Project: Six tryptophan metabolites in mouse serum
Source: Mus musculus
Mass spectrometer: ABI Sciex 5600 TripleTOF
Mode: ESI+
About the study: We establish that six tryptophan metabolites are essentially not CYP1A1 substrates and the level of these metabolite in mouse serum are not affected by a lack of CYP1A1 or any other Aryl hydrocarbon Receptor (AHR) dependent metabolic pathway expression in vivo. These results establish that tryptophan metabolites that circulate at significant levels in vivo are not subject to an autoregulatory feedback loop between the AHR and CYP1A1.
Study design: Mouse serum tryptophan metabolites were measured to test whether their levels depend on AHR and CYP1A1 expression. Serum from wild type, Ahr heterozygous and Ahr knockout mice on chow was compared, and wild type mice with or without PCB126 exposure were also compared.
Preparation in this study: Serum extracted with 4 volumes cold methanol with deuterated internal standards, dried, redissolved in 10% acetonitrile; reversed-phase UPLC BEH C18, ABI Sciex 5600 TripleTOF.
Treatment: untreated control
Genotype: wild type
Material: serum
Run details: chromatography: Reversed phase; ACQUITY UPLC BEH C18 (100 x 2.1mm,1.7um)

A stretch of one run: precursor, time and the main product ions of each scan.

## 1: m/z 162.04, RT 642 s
144.0639: 75
116.0783: 68
116.0714: 186
116.0564: 68
73.0277: 999
70.0674: 118
58.9471: 48

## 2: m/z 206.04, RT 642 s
164.8994: 999
160.1204: 394

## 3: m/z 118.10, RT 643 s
89.9410: 56
76.9275: 164
72.9361: 414
71.9298: 277
61.9267: 92
59.9882: 45
59.0711: 259
58.0649: 999
55.9332: 88

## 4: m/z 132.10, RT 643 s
113.9531: 96
90.9025: 999
63.9269: 48
62.9271: 638
61.9272: 47
55.9334: 100

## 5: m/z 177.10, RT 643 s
149.0155: 477
135.9280: 228
135.1187: 114
135.1056: 341
129.0672: 999
116.0610: 211
94.9056: 190
94.8974: 952
91.0531: 466
65.0394: 236
59.9319: 151

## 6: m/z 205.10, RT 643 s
187.0789: 224
159.1132: 619
149.0224: 999
131.0833: 843
91.0571: 312
87.0489: 610

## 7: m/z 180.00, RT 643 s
79.0525: 999

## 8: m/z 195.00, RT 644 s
152.0653: 255
135.0892: 361
129.0672: 235
91.0550: 395
81.0319: 466
79.0579: 322
77.0338: 999
68.9955: 86
67.0560: 85

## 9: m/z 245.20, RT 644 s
227.1864: 339
227.1714: 999
227.1081: 135
209.1817: 65
209.1685: 130
185.0918: 61
182.1548: 121
181.1845: 454
133.0658: 52
127.0466: 203
96.0923: 176
93.0690: 43
79.0512: 240
74.0593: 155
56.0230: 101

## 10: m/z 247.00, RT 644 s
229.1389: 999
229.0778: 333
121.0626: 363

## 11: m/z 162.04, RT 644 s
116.0723: 578
116.0632: 330
73.0287: 999
70.0640: 128
58.9431: 235

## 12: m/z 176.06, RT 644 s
134.8920: 999

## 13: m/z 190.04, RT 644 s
131.8940: 999

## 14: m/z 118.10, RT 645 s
76.9311: 159
72.9397: 437
59.9284: 230
59.0762: 190
58.0643: 999
55.9352: 247

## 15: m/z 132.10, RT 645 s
90.9010: 999
72.9364: 189
62.9289: 588
55.9343: 184

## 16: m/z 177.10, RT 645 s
159.0775: 999
149.0202: 193
135.9310: 739
131.0828: 816
115.0543: 425
94.9072: 926
91.0589: 302
72.9428: 541

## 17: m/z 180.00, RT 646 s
180.1631: 999

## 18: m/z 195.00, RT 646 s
167.0674: 999
135.1084: 257
133.0979: 255
131.0807: 126
109.0612: 231
91.0542: 105
81.0675: 447
79.0573: 196
67.0518: 90
57.0726: 167
51.0246: 79

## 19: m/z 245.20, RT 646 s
227.1822: 999
209.1692: 134
181.1763: 182
81.0673: 122

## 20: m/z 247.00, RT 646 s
211.1372: 999
159.0793: 434
131.0887: 590
121.0576: 756
117.0687: 372

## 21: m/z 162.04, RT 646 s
134.0652: 150
116.0701: 420
116.0628: 70
98.9578: 194
73.0275: 999
70.0615: 109

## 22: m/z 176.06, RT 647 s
176.1052: 999

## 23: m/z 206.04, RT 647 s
164.8970: 999
160.0903: 656

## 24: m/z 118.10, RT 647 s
89.9368: 74
76.9349: 227
72.9363: 471
71.9287: 154
59.9316: 140
59.0726: 199
58.0646: 999
55.9350: 116

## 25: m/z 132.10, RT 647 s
132.1039: 49
103.9577: 131
90.9002: 999
89.9355: 122
73.9400: 74
73.9339: 111
72.9318: 147
62.9272: 480
55.9371: 128

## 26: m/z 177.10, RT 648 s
159.0806: 513
149.0227: 352
135.9267: 269
131.0828: 528
119.0890: 566
117.0670: 250
94.8964: 253
91.0529: 999
77.0379: 203
72.9390: 99

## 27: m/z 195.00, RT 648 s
131.0789: 506
121.0995: 649
91.0526: 999
79.0584: 262
79.0502: 131
77.0370: 259

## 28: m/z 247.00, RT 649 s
187.1129: 751
147.1119: 999
133.0954: 950
129.0643: 624
121.0715: 604

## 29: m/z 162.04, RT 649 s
144.0549: 132
116.0721: 533
73.0282: 999
70.0656: 184
57.9351: 112

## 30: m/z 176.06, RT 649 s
134.9230: 999

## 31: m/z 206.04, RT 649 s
73.0246: 999

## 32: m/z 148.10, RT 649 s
65.9390: 999

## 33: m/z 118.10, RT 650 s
100.9355: 80
89.9455: 141
89.9315: 57
76.9315: 105
76.9225: 52
72.9347: 527
71.9347: 118
71.9249: 76
61.9241: 63
59.9297: 92
59.0716: 217
58.0646: 999
55.9355: 173

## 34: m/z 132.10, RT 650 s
113.9526: 48
103.9544: 80
90.9806: 43
90.9416: 86
90.9036: 999
86.0935: 156
72.9344: 77
62.9395: 54
62.9283: 305
55.9338: 151

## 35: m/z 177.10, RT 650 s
159.0799: 751
149.0216: 969
135.9324: 887
131.0831: 913
128.0608: 300
121.0614: 73
115.0578: 142
115.0494: 575
94.8984: 999
91.0535: 732
84.9682: 427
79.0533: 294
77.0366: 261
65.0376: 427
59.9338: 307

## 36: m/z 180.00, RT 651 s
180.1395: 999
180.1025: 599
180.0713: 799

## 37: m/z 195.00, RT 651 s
167.1375: 674
163.0729: 999
149.1313: 212
138.1018: 102
135.1215: 404
133.1022: 552
131.0903: 299
121.1041: 191
119.0870: 190
107.0918: 180
93.0675: 251
91.0531: 415
81.0296: 156
79.0567: 425
77.0385: 778
69.0685: 72
67.0503: 605
65.0374: 70
57.0687: 66
56.9648: 262
55.0512: 516

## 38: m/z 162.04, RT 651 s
116.0700: 696
73.0279: 999
70.0620: 87

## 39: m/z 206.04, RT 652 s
160.0979: 999
116.0540: 65
73.0264: 363
59.9909: 235

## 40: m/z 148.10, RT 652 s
148.0985: 999
65.9421: 500

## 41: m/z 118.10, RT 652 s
89.9393: 159
76.9301: 123
72.9353: 444
71.9287: 149
61.9218: 42
59.9283: 130
59.0726: 392
58.0641: 999
55.9324: 86

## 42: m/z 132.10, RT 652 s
113.9656: 86
103.9509: 94
102.9481: 70
90.9031: 999
73.9375: 217
72.9382: 264
62.9282: 435
55.9334: 122

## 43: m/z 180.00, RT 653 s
59.0489: 999

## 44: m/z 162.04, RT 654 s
133.0692: 102
130.9423: 135
126.9640: 133
116.0692: 488
73.0276: 999
58.9428: 113
57.9348: 225

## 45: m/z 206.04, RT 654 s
122.0674: 999
107.0712: 935
95.0850: 882
73.0248: 579

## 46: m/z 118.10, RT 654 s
89.9427: 69
89.9079: 46
76.9348: 102
72.9353: 411
71.9290: 143
59.9315: 99
59.0724: 231
58.0639: 999
55.9358: 87

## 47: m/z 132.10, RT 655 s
103.9549: 127
90.9031: 999
89.9393: 64
72.9330: 174
62.9279: 476
55.9345: 275

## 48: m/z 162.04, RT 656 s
144.0589: 70
134.0683: 235
116.0679: 631
99.9704: 58
73.0281: 999
72.0464: 74
70.0630: 73
57.9378: 88
55.9324: 87

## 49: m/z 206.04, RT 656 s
165.0857: 999
121.1015: 214

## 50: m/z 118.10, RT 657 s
89.9453: 200
76.9266: 215
72.9371: 640
71.9280: 180
59.9307: 231
59.0717: 421
58.0647: 999
55.9343: 109

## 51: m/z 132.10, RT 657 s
103.9528: 159
90.9019: 999
73.9391: 100
72.9353: 133
71.9291: 50
62.9838: 100
62.9275: 622
55.9339: 87

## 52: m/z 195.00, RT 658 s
177.1179: 457
165.0653: 530
153.1298: 85
137.0973: 161
135.1136: 999
135.0974: 240
133.1033: 238
133.0964: 79
131.0871: 708
121.0945: 151
107.0896: 605
105.0711: 211
95.0837: 235
93.0669: 862
91.0524: 623
81.0679: 557
79.0528: 153
77.0436: 181
71.0465: 116
67.0566: 563
55.9327: 206
55.0542: 536

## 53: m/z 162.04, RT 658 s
147.1041: 156
144.0663: 591
116.0691: 575
88.0784: 226
73.0289: 999
70.0646: 201

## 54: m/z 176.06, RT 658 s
93.8989: 999

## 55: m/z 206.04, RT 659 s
165.0909: 285
165.0759: 999
70.0596: 186

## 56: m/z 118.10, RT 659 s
89.9012: 70
76.9295: 198
72.9359: 336
71.9300: 168
59.9304: 150
59.0729: 259
58.0642: 999
55.9334: 250

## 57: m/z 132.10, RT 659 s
103.9531: 216
90.9785: 55
90.9379: 151
90.9031: 999
89.9421: 55
73.9423: 50
72.9286: 49
62.9288: 280
55.9340: 139

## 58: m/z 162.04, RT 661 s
118.0601: 52
116.0675: 501
106.0708: 75
98.9667: 48
73.0521: 41
73.0275: 999
70.0663: 103

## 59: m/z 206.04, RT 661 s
165.0744: 794
160.1240: 521
150.0253: 504
147.0670: 999
121.0565: 227
118.0678: 895
73.0292: 704

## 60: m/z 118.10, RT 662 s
89.9419: 139
76.9316: 179
72.9353: 482
71.9283: 85
61.9263: 55
59.9327: 96
59.0721: 400
58.0645: 999
55.9329: 187

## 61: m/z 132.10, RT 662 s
103.9525: 171
90.9367: 96
90.9014: 999
72.9316: 147
62.9802: 53
62.9279: 642
55.9357: 94

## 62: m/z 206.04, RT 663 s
147.0642: 999
146.8909: 333
146.1033: 996

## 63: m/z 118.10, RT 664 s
89.9385: 140
76.9275: 203
72.9372: 454
71.9319: 227
61.9277: 93
59.9279: 137
59.0710: 242
58.0645: 999
55.9334: 145
